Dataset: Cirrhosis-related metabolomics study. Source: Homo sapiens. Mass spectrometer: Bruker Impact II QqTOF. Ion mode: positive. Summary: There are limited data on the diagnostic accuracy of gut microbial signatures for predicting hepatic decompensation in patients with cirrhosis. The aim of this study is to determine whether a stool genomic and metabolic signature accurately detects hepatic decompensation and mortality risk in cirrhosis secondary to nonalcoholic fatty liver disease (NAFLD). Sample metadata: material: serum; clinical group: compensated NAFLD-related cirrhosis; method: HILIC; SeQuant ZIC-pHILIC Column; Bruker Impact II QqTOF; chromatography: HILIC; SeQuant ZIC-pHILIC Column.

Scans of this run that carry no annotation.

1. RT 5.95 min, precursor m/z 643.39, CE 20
strong (>30%): 432.32 433.32 450.33 626.36
medium (5-30%): 399.33 414.31 415.33 417.34 434.33 451.33 608.35 627.37 629.40 643.39

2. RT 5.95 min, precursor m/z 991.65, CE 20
strong (>30%): 991.68
medium (5-30%): 496.35
weak (<5%): 104.11 184.08 497.35 599.45 989.67

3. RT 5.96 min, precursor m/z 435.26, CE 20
strong (>30%): 98.99 155.02 263.24 337.28 339.30 417.24 419.26
medium (5-30%): 95.09 109.11

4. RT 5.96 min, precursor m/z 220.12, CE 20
strong (>30%): 90.06

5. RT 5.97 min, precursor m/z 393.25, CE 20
strong (>30%): 155.02
medium (5-30%): 71.09 98.99 239.24 393.25

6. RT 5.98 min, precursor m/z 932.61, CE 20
strong (>30%): 496.35
medium (5-30%): 497.35 522.36 524.38
weak (<5%): 498.35 520.35 523.37 525.39

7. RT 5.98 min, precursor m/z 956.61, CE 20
strong (>30%): 496.35 524.38
medium (5-30%): 497.35 498.36 520.35 521.35 522.36 523.37 525.38
weak (<5%): 544.35 546.36

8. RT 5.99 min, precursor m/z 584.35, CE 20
strong (>30%): 104.11 184.08 355.27 357.29 373.28 374.29 524.38 566.34 568.35 584.35
medium (5-30%): 356.27

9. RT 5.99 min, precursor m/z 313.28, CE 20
strong (>30%): 313.28

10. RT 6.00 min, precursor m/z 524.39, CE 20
strong (>30%): 104.11 184.08 522.36 524.38
medium (5-30%): 185.08
weak (<5%): 86.10 105.11 504.35 506.37

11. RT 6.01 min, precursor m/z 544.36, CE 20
strong (>30%): 104.11 184.08 544.35
medium (5-30%): 185.08 542.33
weak (<5%): 86.10 105.11 125.00 349.19 526.34 528.35

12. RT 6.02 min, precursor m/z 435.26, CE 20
strong (>30%): 98.99 155.02 263.24 337.28 339.30 417.25 419.26
medium (5-30%): 81.07 173.03 266.29
